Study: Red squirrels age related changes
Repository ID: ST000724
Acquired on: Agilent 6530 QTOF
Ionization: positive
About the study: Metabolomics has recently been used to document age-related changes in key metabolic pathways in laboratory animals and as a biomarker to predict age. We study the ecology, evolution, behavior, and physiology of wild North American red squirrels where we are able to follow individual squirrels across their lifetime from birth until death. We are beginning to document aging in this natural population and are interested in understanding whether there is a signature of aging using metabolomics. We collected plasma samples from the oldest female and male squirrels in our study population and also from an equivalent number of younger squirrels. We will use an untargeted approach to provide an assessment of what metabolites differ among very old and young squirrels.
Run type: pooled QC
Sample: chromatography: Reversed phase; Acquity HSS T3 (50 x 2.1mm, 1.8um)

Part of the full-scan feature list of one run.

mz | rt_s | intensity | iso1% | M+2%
854.566 | 1470 | 4.4e3 | 58 | -
381.351 | 1470 | 3.7e3 | 30 | -
406.748 | 1470 | 3.7e3 | 44 | -
789.541 | 1470 | 3.5e3 | 94 | -
408.748 | 1470 | 2.5e3 | 31 | -
799.539 | 1470 | 2.5e3 | - | -
754.576 | 1471 | 5.4e3 | 48 | -
814.566 | 1471 | 5.4e3 | - | -
756.562 | 1471 | 3.1e3 | 59 | -
420.261 | 1471 | 3.1e3 | - | -
410.762 | 1471 | 3.1e3 | - | -
798.560 | 1471 | 2.5e3 | - | -
125.987 | 1471 | 1.5e4 | - | -
143.959 | 1471 | 1.2e4 | - | -
184.986 | 1471 | 1.0e4 | 9 | 37
84.960 | 1471 | 7.3e3 | - | -
812.040 | 1471 | 5.1e3 | - | -
99.970 | 1471 | 4.7e3 | - | -
806.055 | 1471 | 4.3e3 | - | -
743.604 | 1471 | 3.2e3 | 48 | 17
399.763 | 1471 | 3.2e3 | - | -
802.549 | 1472 | 1.1e4 | 104 | -
820.584 | 1472 | 7.5e3 | 57 | 29
145.955 | 1472 | 4.7e3 | - | -
812.032 | 1472 | 4.7e3 | - | -
361.168 | 1472 | 4.4e3 | 19 | 44
432.758 | 1472 | 3.6e3 | 56 | -
827.557 | 1472 | 8.5e3 | 102 | -
836.544 | 1472 | 3.9e3 | 97 | -
431.756 | 1472 | 2.5e3 | 55 | -
768.579 | 1473 | 1.2e4 | 50 | -
815.557 | 1473 | 7.8e3 | 92 | -
730.574 | 1473 | 4.3e3 | - | -
824.546 | 1473 | 4.3e3 | 90 | -
791.049 | 1473 | 2.7e3 | - | -
819.064 | 1473 | 2.4e3 | - | -
812.548 | 1477 | 9.4e3 | 75 | -
337.168 | 1477 | 6.5e3 | 22 | 44
805.060 | 1477 | 3.8e3 | - | -
504.346 | 1478 | 1.0e4 | 30 | -
430.381 | 1478 | 9.2e3 | - | -
764.526 | 1478 | 6.0e3 | 50 | -
617.279 | 1478 | 5.5e3 | 39 | -
859.602 | 1478 | 4.8e3 | - | -
765.527 | 1478 | 3.0e3 | - | -
429.373 | 1478 | 3.1e3 | - | -
433.266 | 1478 | 3.0e3 | 29 | -
142.989 | 1478 | 2.6e3 | - | -
886.514 | 1478 | 2.6e3 | - | -
168.982 | 1479 | 1.2e4 | 18 | -
84.960 | 1479 | 1.2e4 | - | -
145.954 | 1479 | 7.3e3 | - | -
385.281 | 1479 | 7.1e3 | 51 | -
99.970 | 1479 | 6.3e3 | - | -
141.959 | 1479 | 5.8e3 | - | -
748.534 | 1479 | 5.7e3 | 44 | -
842.566 | 1479 | 5.7e3 | 60 | -
140.995 | 1479 | 5.6e3 | - | -
777.069 | 1479 | 5.5e3 | 91 | -
420.757 | 1479 | 5.3e3 | 49 | -
419.756 | 1479 | 3.6e3 | - | -
127.958 | 1479 | 3.5e3 | - | -
778.560 | 1479 | 2.8e3 | - | -
173.962 | 1479 | 2.7e3 | - | -
101.965 | 1479 | 2.7e3 | - | -
868.544 | 1479 | 2.4e3 | 67 | -
478.330 | 1479 | 4.8e3 | 29 | -
182.971 | 1479 | 2.5e3 | - | -
423.770 | 1480 | 7.0e3 | 57 | -
381.353 | 1480 | 3.9e3 | 38 | -
798.057 | 1480 | 3.2e3 | - | -
824.556 | 1480 | 2.9e3 | 98 | -
858.598 | 1480 | 7.8e3 | - | -
823.584 | 1480 | 2.9e3 | - | -
754.589 | 1481 | 1.2e4 | 35 | -
718.577 | 1481 | 4.1e3 | 54 | 18
591.263 | 1481 | 7.1e3 | 35 | 12
788.572 | 1482 | 1.5e4 | - | -
789.566 | 1482 | 6.7e3 | - | -
925.515 | 1482 | 3.9e3 | 58 | 30
819.057 | 1482 | 3.7e3 | - | -
800.589 | 1483 | 2.8e3 | - | -
828.561 | 1483 | 2.7e3 | 89 | -
724.528 | 1483 | 1.3e4 | 46 | -
819.779 | 1483 | 2.5e3 | - | -
816.581 | 1484 | 8.2e3 | 45 | -
436.779 | 1484 | 3.1e3 | 79 | -
810.056 | 1484 | 3.0e3 | - | -
822.589 | 1485 | 6.7e3 | - | -
417.769 | 1485 | 6.6e3 | 44 | -
814.575 | 1485 | 4.0e3 | - | -
823.064 | 1485 | 2.9e3 | 42 | -
84.960 | 1485 | 1.3e4 | - | -
750.544 | 1485 | 5.3e3 | 45 | 21
386.762 | 1485 | 3.6e3 | 56 | -
530.362 | 1485 | 3.3e3 | - | -
829.581 | 1485 | 3.0e3 | - | -
764.554 | 1485 | 2.9e3 | 58 | -
424.778 | 1486 | 1.2e4 | 49 | -
140.995 | 1486 | 5.1e3 | - | -
492.346 | 1486 | 4.5e3 | 33 | -
820.057 | 1486 | 3.5e3 | 63 | -
605.280 | 1486 | 3.4e3 | 43 | -
173.962 | 1486 | 3.0e3 | - | -
433.765 | 1486 | 3.0e3 | 55 | -
776.579 | 1486 | 2.8e3 | - | -
337.167 | 1486 | 5.1e3 | - | -
826.055 | 1486 | 2.6e3 | 98 | -
182.970 | 1486 | 2.4e3 | - | -
801.062 | 1487 | 2.9e3 | 100 | -
414.762 | 1487 | 2.8e3 | 48 | -
798.055 | 1487 | 6.1e3 | 39 | -
817.065 | 1487 | 4.1e3 | 37 | -
730.541 | 1487 | 3.0e3 | - | -
825.553 | 1488 | 3.4e3 | 76 | 53
506.361 | 1489 | 5.4e3 | 31 | -
420.757 | 1489 | 9.8e3 | 55 | -
813.045 | 1489 | 5.4e3 | 54 | -
796.062 | 1489 | 4.0e3 | - | -
803.556 | 1490 | 1.3e4 | 96 | -
619.295 | 1490 | 4.0e3 | 46 | -
419.758 | 1490 | 2.7e3 | 62 | -
422.257 | 1490 | 2.6e3 | 60 | -
335.153 | 1490 | 2.6e3 | - | -
742.542 | 1490 | 1.4e4 | 45 | -
791.567 | 1491 | 1.3e4 | - | -
800.569 | 1491 | 4.0e3 | - | -
403.774 | 1491 | 3.1e3 | 53 | -
792.056 | 1491 | 6.9e3 | 40 | 24
759.605 | 1491 | 6.1e3 | - | -
801.050 | 1491 | 3.9e3 | 104 | -
795.064 | 1491 | 3.4e3 | - | -
818.604 | 1492 | 1.3e4 | 67 | -
750.544 | 1492 | 9.3e3 | 50 | 22
766.574 | 1492 | 6.8e3 | - | -
767.579 | 1493 | 3.8e3 | - | -
762.961 | 1494 | 5.0e3 | - | -
781.057 | 1495 | 5.0e3 | 40 | -
776.565 | 1495 | 3.3e3 | - | -
788.547 | 1495 | 1.1e4 | 71 | -
718.540 | 1495 | 5.2e3 | 51 | 14
771.573 | 1495 | 5.2e3 | 93 | -
408.257 | 1495 | 2.4e3 | 60 | -
777.612 | 1495 | 2.4e3 | - | -
781.584 | 1496 | 8.7e3 | - | -
339.184 | 1496 | 8.3e3 | 27 | 46
591.264 | 1496 | 5.6e3 | 45 | 15
407.758 | 1496 | 4.5e3 | 49 | -
702.544 | 1496 | 3.3e3 | 62 | -
391.779 | 1496 | 2.5e3 | 73 | -
788.043 | 1496 | 2.4e3 | - | -
758.582 | 1496 | 8.4e3 | 45 | -
726.545 | 1496 | 5.5e3 | 46 | -
813.600 | 1496 | 5.4e3 | - | -
805.062 | 1496 | 3.8e3 | 59 | -
421.770 | 1496 | 3.3e3 | - | -
808.065 | 1496 | 2.6e3 | - | -
805.578 | 1497 | 5.0e3 | - | -
802.574 | 1497 | 4.1e3 | - | -
411.772 | 1497 | 3.0e3 | - | -
733.620 | 1497 | 6.4e3 | - | -
173.961 | 1497 | 3.9e3 | - | -
825.561 | 1497 | 3.9e3 | 95 | -
797.065 | 1497 | 3.7e3 | - | -
734.615 | 1497 | 3.7e3 | - | -
99.969 | 1498 | 7.9e3 | - | -
186.981 | 1498 | 7.2e3 | 11 | 21
817.064 | 1498 | 7.2e3 | 45 | -
141.959 | 1498 | 7.1e3 | - | -
738.545 | 1498 | 4.3e3 | 57 | -
820.072 | 1498 | 4.2e3 | - | -
159.983 | 1498 | 2.9e3 | - | -
84.960 | 1498 | 1.4e4 | - | -
425.768 | 1498 | 7.0e3 | 44 | -
416.780 | 1499 | 1.1e4 | 58 | -
145.954 | 1499 | 9.4e3 | 11 | 13
506.361 | 1499 | 8.8e3 | 35 | -
748.586 | 1499 | 8.3e3 | 43 | -
853.568 | 1499 | 6.4e3 | 102 | -
834.077 | 1499 | 5.5e3 | - | -
101.965 | 1499 | 3.2e3 | - | -
426.763 | 1499 | 3.0e3 | 59 | -
444.764 | 1499 | 2.6e3 | 70 | -
842.569 | 1499 | 4.4e3 | 68 | -
385.168 | 1499 | 3.7e3 | - | -
116.986 | 1499 | 3.3e3 | - | -
863.058 | 1499 | 3.0e3 | 92 | -
446.766 | 1499 | 2.6e3 | 46 | -
756.586 | 1500 | 5.2e3 | - | -
619.293 | 1500 | 4.7e3 | 41 | 16
445.766 | 1500 | 4.6e3 | 54 | -
732.591 | 1500 | 3.0e3 | - | -
142.990 | 1500 | 2.9e3 | - | -
182.971 | 1500 | 2.8e3 | - | -
169.984 | 1500 | 2.8e3 | - | -
752.560 | 1500 | 1.1e4 | 49 | 19
814.552 | 1500 | 8.2e3 | 54 | -
140.995 | 1500 | 6.8e3 | - | -
127.958 | 1500 | 4.7e3 | - | -
820.585 | 1501 | 9.4e3 | 66 | -
822.597 | 1501 | 9.4e3 | 53 | -
838.607 | 1501 | 5.5e3 | - | -
830.573 | 1501 | 5.0e3 | 46 | -
767.601 | 1501 | 4.9e3 | - | -
860.610 | 1501 | 4.7e3 | 52 | -
844.581 | 1501 | 4.4e3 | - | -
404.781 | 1501 | 3.3e3 | 62 | -
841.570 | 1501 | 3.2e3 | 84 | -
773.598 | 1501 | 3.0e3 | - | -
825.573 | 1501 | 2.7e3 | - | -
831.072 | 1501 | 2.4e3 | 95 | -
802.579 | 1501 | 2.4e3 | - | -
504.346 | 1501 | 7.2e3 | 35 | -
806.073 | 1501 | 4.1e3 | - | -
810.070 | 1501 | 3.1e3 | - | -
750.550 | 1501 | 2.7e3 | 49 | -
617.278 | 1501 | 2.5e3 | 49 | -
818.071 | 1502 | 6.9e3 | 42 | -
826.564 | 1502 | 4.0e3 | 96 | -
821.072 | 1502 | 3.2e3 | 74 | -
361.169 | 1502 | 3.0e3 | - | -
434.269 | 1502 | 2.6e3 | - | -
829.573 | 1502 | 6.3e3 | 107 | -
433.764 | 1502 | 3.0e3 | - | -
819.065 | 1502 | 2.4e3 | - | -
839.063 | 1503 | 3.2e3 | 106 | -
768.555 | 1506 | 1.0e4 | 48 | -
807.073 | 1512 | 4.0e3 | - | -
726.544 | 1512 | 1.2e4 | 44 | -
766.541 | 1512 | 6.0e3 | 55 | -
815.060 | 1512 | 6.0e3 | 61 | -
798.597 | 1513 | 1.3e4 | 51 | -
817.576 | 1513 | 6.2e3 | 75 | -
827.064 | 1513 | 3.4e3 | 125 | -
782.591 | 1513 | 1.1e4 | 50 | -
337.167 | 1513 | 7.0e3 | 19 | -
424.778 | 1513 | 6.7e3 | 54 | -
421.765 | 1513 | 6.7e3 | 52 | -
434.274 | 1513 | 4.4e3 | - | -
420.763 | 1513 | 4.3e3 | 63 | -
785.583 | 1513 | 3.8e3 | - | -
826.577 | 1513 | 3.2e3 | - | -
798.084 | 1513 | 2.5e3 | - | -
820.592 | 1514 | 6.7e3 | - | -
804.575 | 1514 | 3.7e3 | - | -
422.764 | 1514 | 3.6e3 | 51 | -
862.631 | 1514 | 3.3e3 | - | -
888.533 | 1514 | 2.7e3 | - | -
927.531 | 1514 | 2.5e3 | 67 | 32
506.362 | 1514 | 1.3e4 | 35 | 8
720.591 | 1514 | 1.2e4 | 42 | 14
830.579 | 1514 | 5.5e3 | 80 | -
840.616 | 1514 | 3.5e3 | - | -
840.067 | 1514 | 2.9e3 | - | -
413.780 | 1515 | 6.4e3 | 29 | -
437.785 | 1515 | 5.4e3 | 54 | -
795.598 | 1515 | 4.0e3 | - | -
862.622 | 1515 | 3.5e3 | 56 | -
742.572 | 1515 | 3.0e3 | 42 | -
740.558 | 1515 | 2.8e3 | 44 | -
829.578 | 1515 | 2.6e3 | 64 | -
870.564 | 1515 | 3.9e3 | - | -
766.556 | 1516 | 5.1e3 | - | -
821.078 | 1516 | 3.4e3 | - | -
761.593 | 1516 | 3.0e3 | - | -
827.571 | 1516 | 4.6e3 | 86 | -
800.071 | 1516 | 4.5e3 | - | -
798.071 | 1516 | 2.7e3 | - | -
799.581 | 1517 | 7.3e3 | - | -
819.079 | 1517 | 6.7e3 | - | -
816.608 | 1517 | 4.8e3 | - | -
339.173 | 1517 | 4.6e3 | 25 | -
802.596 | 1517 | 4.2e3 | - | -
807.579 | 1517 | 4.2e3 | - | -
803.082 | 1517 | 3.1e3 | 90 | -
834.080 | 1517 | 2.8e3 | - | -
810.064 | 1517 | 2.5e3 | - | -
758.598 | 1517 | 1.5e4 | 55 | 47
815.622 | 1517 | 1.3e4 | - | -
406.778 | 1517 | 1.0e4 | 55 | -
828.572 | 1517 | 3.9e3 | 74 | -
492.347 | 1517 | 3.3e3 | 33 | -
702.546 | 1517 | 2.4e3 | 58 | -
822.085 | 1518 | 5.9e3 | 51 | 26
780.580 | 1518 | 5.9e3 | 58 | -
532.378 | 1518 | 3.5e3 | 31 | -
816.077 | 1518 | 2.8e3 | - | -
832.084 | 1518 | 2.8e3 | - | -
716.562 | 1519 | 2.5e3 | 58 | -
429.371 | 1519 | 4.4e3 | 40 | -
820.077 | 1519 | 2.7e3 | - | -
876.562 | 1519 | 2.7e3 | - | -
645.310 | 1519 | 2.4e3 | 54 | -
842.599 | 1520 | 8.2e3 | 53 | -
413.774 | 1520 | 5.8e3 | 42 | -
182.970 | 1520 | 5.1e3 | - | -
866.544 | 1520 | 2.6e3 | 73 | -
840.588 | 1520 | 1.0e4 | 59 | -
784.585 | 1520 | 7.2e3 | - | -
404.781 | 1520 | 6.7e3 | 50 | -
809.071 | 1520 | 3.6e3 | - | -
414.769 | 1520 | 2.4e3 | 38 | -
147.953 | 1521 | 2.8e3 | - | -
428.782 | 1521 | 2.5e3 | - | -
603.300 | 1521 | 2.6e3 | 39 | -
205.988 | 1521 | 2.6e3 | - | -
801.064 | 1521 | 2.4e3 | - | -
608.997 | 1521 | 2.4e3 | - | -
383.756 | 1522 | 6.8e3 | 45 | -
407.761 | 1522 | 4.0e3 | - | -
126.985 | 1522 | 3.5e3 | - | -
825.066 | 1522 | 2.8e3 | - | -
176.953 | 1522 | 2.7e3 | - | -
158.999 | 1522 | 2.6e3 | - | -
214.987 | 1522 | 2.5e3 | - | -
431.784 | 1522 | 5.5e3 | - | -
185.988 | 1522 | 2.6e3 | - | -
871.582 | 1522 | 2.4e3 | - | -
393.281 | 1523 | 4.3e3 | - | -
870.591 | 1523 | 3.6e3 | - | -
401.767 | 1523 | 3.3e3 | 44 | -
914.544 | 1524 | 2.4e3 | - | -
434.772 | 1524 | 6.1e3 | - | -
428.794 | 1524 | 2.6e3 | 59 | -
399.295 | 1525 | 8.4e3 | 57 | -
805.093 | 1525 | 4.8e3 | 98 | -
841.079 | 1525 | 4.7e3 | - | -
433.771 | 1525 | 3.8e3 | - | -
811.079 | 1525 | 2.5e3 | - | -
831.586 | 1525 | 9.4e3 | - | -
833.086 | 1525 | 3.2e3 | - | -
854.570 | 1525 | 2.6e3 | 80 | -
447.781 | 1526 | 2.5e3 | 50 | -
397.383 | 1527 | 2.6e3 | - | -
824.095 | 1527 | 2.4e3 | - | -
437.785 | 1527 | 1.0e4 | 68 | -
843.594 | 1527 | 7.3e3 | 83 | -
847.094 | 1527 | 4.2e3 | - | -
852.574 | 1527 | 3.2e3 | 99 | -
447.282 | 1527 | 3.2e3 | - | -
416.778 | 1527 | 2.7e3 | - | -
816.594 | 1528 | 1.4e4 | 57 | -
435.273 | 1528 | 3.3e3 | - | -
826.083 | 1528 | 3.3e3 | - | -
823.073 | 1528 | 2.8e3 | - | -
832.087 | 1529 | 9.7e3 | - | -
896.565 | 1529 | 2.7e3 | 54 | -
363.183 | 1529 | 5.3e3 | 27 | 43
435.772 | 1529 | 3.0e3 | 34 | -
842.075 | 1529 | 2.5e3 | - | -
639.496 | 1531 | 6.2e3 | - | -
395.757 | 1531 | 6.0e3 | 46 | -
802.059 | 1531 | 4.1e3 | - | -
807.079 | 1531 | 2.6e3 | - | -
685.436 | 1532 | 9.4e3 | 50 | 13
663.455 | 1532 | 6.7e3 | 51 | 15
400.779 | 1532 | 7.4e3 | 54 | -
431.786 | 1532 | 6.1e3 | 61 | -
806.578 | 1532 | 4.4e3 | - | -
827.613 | 1532 | 3.3e3 | - | -
810.085 | 1532 | 2.9e3 | - | -
429.786 | 1532 | 2.7e3 | - | -
842.602 | 1533 | 9.9e3 | - | -
792.583 | 1533 | 8.1e3 | 54 | -
736.545 | 1533 | 2.9e3 | 55 | -
409.765 | 1533 | 2.7e3 | - | -
781.598 | 1533 | 4.2e3 | - | -
408.765 | 1534 | 4.7e3 | 51 | -
383.756 | 1535 | 6.5e3 | - | -
520.376 | 1535 | 4.1e3 | 33 | -
783.571 | 1535 | 3.5e3 | - | -
760.610 | 1535 | 4.4e3 | 42 | -
176.953 | 1535 | 2.9e3 | - | -
633.310 | 1536 | 5.3e3 | 43 | -
337.167 | 1536 | 2.8e3 | - | -
828.591 | 1536 | 4.2e3 | 67 | -
862.626 | 1537 | 6.7e3 | 54 | 28
884.594 | 1537 | 3.8e3 | 68 | -
428.775 | 1537 | 2.7e3 | - | -
902.563 | 1537 | 2.6e3 | - | -
844.611 | 1537 | 5.7e3 | 51 | -
861.611 | 1537 | 3.9e3 | - | -
892.551 | 1537 | 3.4e3 | 62 | 59
405.786 | 1537 | 2.9e3 | 56 | -
133.930 | 1537 | 2.9e3 | - | -
841.627 | 1537 | 2.4e3 | - | -
174.958 | 1538 | 5.5e3 | - | -
827.086 | 1538 | 3.1e3 | 54 | -
886.579 | 1538 | 2.4e3 | 80 | -
605.314 | 1539 | 7.0e3 | 48 | 11
821.605 | 1539 | 5.8e3 | - | -
880.560 | 1539 | 3.4e3 | 63 | -
898.545 | 1539 | 2.7e3 | 58 | 62
937.545 | 1539 | 2.4e3 | 78 | 44
418.287 | 1539 | 1.0e4 | 33 | -
426.777 | 1539 | 9.6e3 | 56 | -
639.495 | 1539 | 7.4e3 | 47 | 15
427.773 | 1539 | 5.3e3 | 50 | -
821.081 | 1539 | 2.6e3 | - | -
816.083 | 1540 | 2.9e3 | - | -
